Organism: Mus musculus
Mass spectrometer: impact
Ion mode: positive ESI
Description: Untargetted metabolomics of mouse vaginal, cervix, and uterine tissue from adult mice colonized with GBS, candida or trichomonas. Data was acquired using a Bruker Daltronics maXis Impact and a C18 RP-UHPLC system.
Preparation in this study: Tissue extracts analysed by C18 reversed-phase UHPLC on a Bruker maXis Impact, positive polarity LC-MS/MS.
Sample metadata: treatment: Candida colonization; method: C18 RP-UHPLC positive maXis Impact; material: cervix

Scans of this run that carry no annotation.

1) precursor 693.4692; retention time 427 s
693.469 100
513.351 3
184.071 39
86.094 3

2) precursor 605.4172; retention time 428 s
605.416 100
602.359 2
546.351 2
487.277 5
342.305 10
341.305 4
185.074 1
184.071 14
184.042 2
155.008 1
104.104 2

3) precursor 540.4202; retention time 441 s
540.420 11
538.382 19
520.371 5
366.334 4
341.319 10
340.316 43
284.265 4
283.258 17
258.105 5
185.073 5
184.071 100
124.998 3
123.114 5
104.106 18
102.090 7

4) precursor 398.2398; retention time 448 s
398.240 100
157.014 2

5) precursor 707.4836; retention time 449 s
707.485 100
398.238 2
184.070 19

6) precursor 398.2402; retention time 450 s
398.241 100

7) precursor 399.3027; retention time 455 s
399.302 100
311.293 2
231.073 1
175.014 2

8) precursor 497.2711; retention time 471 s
497.271 100
442.212 6
441.211 25
340.348 5
322.338 17
184.071 9
90.975 4

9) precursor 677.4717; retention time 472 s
677.473 100
535.386 2
184.070 27

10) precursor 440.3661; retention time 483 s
440.366 29
438.268 5
438.192 10
437.196 8
395.364 6
394.364 17
339.215 7
337.201 12
188.067 5
129.071 7
128.068 100
100.075 14

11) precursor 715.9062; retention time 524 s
577.497 9
575.498 13
573.475 6
521.502 11
520.496 24
282.270 8
265.263 16
264.262 65
252.869 5
252.257 5
226.943 8
205.085 11
204.080 49
187.077 7
186.071 42
184.069 100
168.060 7
144.061 31
138.052 17
126.051 30

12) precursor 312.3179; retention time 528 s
312.318 100
310.306 5
184.888 5
88.075 17

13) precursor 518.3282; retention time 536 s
518.330 100
516.310 24
451.237 10
387.205 14
184.885 21

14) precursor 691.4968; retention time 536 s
691.496 100
689.482 14
689.409 2
688.468 4
688.417 1
680.443 1
621.403 1
563.361 2
505.331 1
447.287 2
410.246 1
409.246 3
389.241 2
354.224 1
353.222 6
353.187 1
351.201 1
339.276 2
331.211 1
329.239 1
184.069 2
117.088 2

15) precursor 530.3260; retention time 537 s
530.325 100
528.381 37
528.312 19
527.379 84
329.227 4

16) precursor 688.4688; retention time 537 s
688.476 36
686.935 23
686.436 92
686.370 13
685.455 100
685.314 13
679.442 10
621.402 17
563.370 16
447.284 18
409.244 41
391.237 13
389.238 15
353.222 41
351.203 10
339.277 16
333.197 13
329.238 10
255.148 11
184.069 21
117.087 14

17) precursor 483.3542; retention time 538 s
483.353 100
85.026 7

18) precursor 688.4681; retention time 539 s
688.470 62
686.450 54
685.453 100
679.447 12
621.406 12
563.357 20
505.323 20
447.283 22
409.247 32
389.246 21
354.223 18
351.206 14
339.283 22
186.119 19
184.070 20

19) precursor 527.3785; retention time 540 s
527.377 100
524.852 6
524.339 6
403.195 4
252.870 11
184.886 15
184.069 4
158.963 6
90.974 4

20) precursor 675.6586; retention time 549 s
340.336 3
339.336 26
338.332 100
322.313 7
321.307 27
303.296 12
268.254 3
254.240 5
240.226 4
226.212 5
212.196 4
198.180 3
185.071 7
184.165 5
184.068 91
170.148 4
163.141 5
156.133 3
149.128 6
142.118 4
135.112 6
111.112 6
100.074 5
97.098 4

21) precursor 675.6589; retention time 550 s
339.335 22
338.332 100
322.311 5
321.306 24
303.296 13
240.224 3
198.179 4
184.164 3
184.067 44
156.134 3
149.127 4
135.112 3
128.103 3
111.113 3
97.098 4

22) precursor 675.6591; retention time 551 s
339.334 21
338.333 100
322.309 6
321.306 27
303.297 13
268.254 3
254.239 4
240.226 4
184.164 3
184.067 41
156.133 4
149.128 4
135.112 4
128.103 5
121.099 4
114.088 5
111.114 4
97.097 4
95.082 3

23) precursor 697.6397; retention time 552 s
695.417 3
639.437 4
638.431 12
515.446 4
514.445 19
361.317 29
360.314 100
311.287 7
226.944 8
184.068 15
146.978 3

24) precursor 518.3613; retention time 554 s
474.311 10
473.303 24
451.365 4
418.248 13
417.243 57
363.189 3
362.185 22
361.183 100
306.124 5
305.122 24

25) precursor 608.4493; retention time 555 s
608.448 32
606.390 4
606.055 7
605.721 5
605.390 9
590.441 4
258.101 3
200.947 4
185.071 7
184.067 100
124.995 4
104.103 20

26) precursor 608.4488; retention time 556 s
608.448 30
606.058 3
605.721 7
605.384 7
591.438 4
590.439 6
200.947 4
185.068 8
184.067 100
104.104 26

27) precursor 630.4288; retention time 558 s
630.428 35
628.347 4
606.391 4
605.724 5
605.388 6
573.364 5
572.360 36
571.360 100
425.390 10
252.871 5
226.943 27
184.882 5
184.069 4
158.960 12
146.977 15
129.985 4
104.103 21
86.092 7

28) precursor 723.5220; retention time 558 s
723.522 41
721.573 4
721.514 4
720.570 8
698.788 3
698.441 3
668.438 6
666.455 4
665.453 27
664.450 61
627.514 4
544.460 5
542.463 6
541.464 25
541.420 7
540.461 54
518.473 5
500.473 4
364.255 5
359.249 4
265.957 4
226.945 13
216.917 9
185.067 7
184.067 100
146.977 21

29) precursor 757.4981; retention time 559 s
757.500 79
226.945 5
185.070 4
184.067 100
146.974 4

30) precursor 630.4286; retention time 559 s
630.429 31
605.722 4
573.363 4
572.361 28
571.356 100
426.396 4
425.387 10
226.944 17
184.067 4
164.986 3
158.960 9
146.977 14
104.104 39
90.975 4
86.096 3

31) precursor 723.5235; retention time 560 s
723.521 50
721.478 6
720.563 5
698.451 4
698.111 5
668.437 8
666.448 10
665.451 27
664.448 66
544.454 5
542.471 6
541.464 28
540.462 69
518.471 5
500.473 5
361.261 4
320.851 5
226.944 14
216.915 6
185.073 8
184.067 100
164.986 4
158.957 3
148.993 8
146.975 18
124.994 4
86.094 9

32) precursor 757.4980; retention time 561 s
757.499 100
226.944 3
185.072 3
184.067 54
146.977 2
124.993 2

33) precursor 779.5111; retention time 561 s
779.509 49
777.546 8
777.142 6
776.491 7
761.815 5
724.530 4
723.489 9
722.512 7
639.482 4
599.533 4
599.491 6
339.274 4
243.935 5
226.944 13
185.073 9
184.068 100
146.977 17
123.113 4

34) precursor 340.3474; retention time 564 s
340.348 100
338.334 6
184.882 4
184.065 2
88.073 11

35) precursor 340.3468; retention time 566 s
340.347 100
338.328 3
270.307 1
184.882 2
88.073 10

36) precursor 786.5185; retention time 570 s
786.515 36
784.467 4
643.451 5
605.533 6
185.070 6
184.068 100
164.003 4
146.976 4

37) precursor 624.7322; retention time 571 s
624.731 25
623.011 18
622.010 100
558.004 5
539.990 10
393.959 3
226.943 11
216.914 3

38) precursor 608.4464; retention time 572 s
608.448 36
591.441 3
310.303 4
282.274 5
258.103 4
226.943 4
200.946 7
185.071 5
184.067 100
184.034 3
124.995 6
104.103 21

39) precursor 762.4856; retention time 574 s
760.558 4
760.477 4
623.477 8
622.473 32
621.469 71
385.264 4
354.266 3
311.245 6
280.254 3
237.214 6
226.943 13
216.915 6
185.068 6
184.067 100
164.004 7
158.957 3
145.094 3
121.097 4
117.068 4
93.069 4

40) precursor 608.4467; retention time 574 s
608.450 32
590.434 4
327.327 3
310.300 5
309.318 5
265.955 4
252.869 4
200.946 10
185.072 7
184.067 100
129.985 4
104.103 29
90.975 4

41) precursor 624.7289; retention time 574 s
624.730 11
623.013 16
622.011 100
558.000 5
539.992 10
477.975 5
226.944 9
216.916 7
158.959 4

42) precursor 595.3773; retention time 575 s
595.380 100
346.775 8
320.854 15
252.866 20
226.945 15
184.884 20
184.066 5
158.957 14
129.983 8
90.975 9

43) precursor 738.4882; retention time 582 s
736.792 14
736.473 4
735.487 4
683.469 6
599.478 10
598.471 40
597.469 100
362.913 4
330.265 5
312.247 7
311.248 35
265.954 4
238.212 3
237.206 3
226.943 16
203.171 5
184.066 11
158.960 9
137.126 3
135.108 4
133.094 3
131.080 4
129.986 3
105.066 4
90.974 5

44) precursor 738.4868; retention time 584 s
736.803 10
673.481 3
599.476 10
598.473 36
597.469 100
362.259 4
330.270 6
312.251 12
311.247 34
280.257 4
265.951 6
237.211 5
226.944 13
203.174 8
184.067 8
158.958 5
149.129 4
135.110 5
133.096 5
121.096 5
109.099 3
107.080 4
95.084 4
90.971 4
83.083 3

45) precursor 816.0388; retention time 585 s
816.039 100
814.526 3
813.658 2
813.566 2
813.510 2
812.482 1
673.502 1
671.467 1
629.528 2
621.403 2
563.357 1
505.328 1
447.274 1
389.241 1
226.943 5
207.989 3
186.119 2
185.068 3
184.066 32
175.124 2
158.957 2

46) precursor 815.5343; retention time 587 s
815.537 100
813.522 1
812.496 2
737.473 1
679.435 1
673.494 1
627.507 1
621.393 1
563.360 1
447.280 1
313.187 1
226.942 2
216.914 1
207.991 3
186.115 1
185.069 3
184.066 27
158.956 1
120.954 1
117.088 1
109.096 1

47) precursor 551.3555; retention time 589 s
551.351 87
282.271 5
264.260 29
184.882 5
160.942 7
142.933 100

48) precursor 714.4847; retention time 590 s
711.487 4
711.415 5
693.115 6
692.776 8
653.447 10
647.473 6
576.477 7
575.480 11
574.472 54
573.469 100
528.456 12
264.262 4
263.229 7
237.211 5
232.899 9
226.945 12
216.916 5
184.065 8
175.149 4
164.915 8
164.001 6
158.960 8
146.975 5
121.096 5

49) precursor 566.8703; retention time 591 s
311.303 8
310.299 21
309.319 7
282.270 17
281.288 7
264.257 5
226.943 100
164.914 8
158.957 50
90.972 24

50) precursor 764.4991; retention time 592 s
741.472 6
627.510 7
626.407 5
625.489 14
625.394 17
624.485 64
624.426 6
623.483 100
623.382 5
361.268 5
352.888 5
341.294 11
338.262 13
337.262 30
330.264 9
306.265 4
263.231 6
226.943 26
218.909 4
216.916 8
203.174 14
185.071 6
184.067 31
164.002 6
158.957 5
123.114 4
119.080 7
105.067 5

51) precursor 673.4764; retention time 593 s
673.479 100
671.461 13
640.423 4
335.203 7
265.947 9
252.870 4
226.942 5
200.943 8
184.065 3
158.959 5
149.126 4
119.080 10
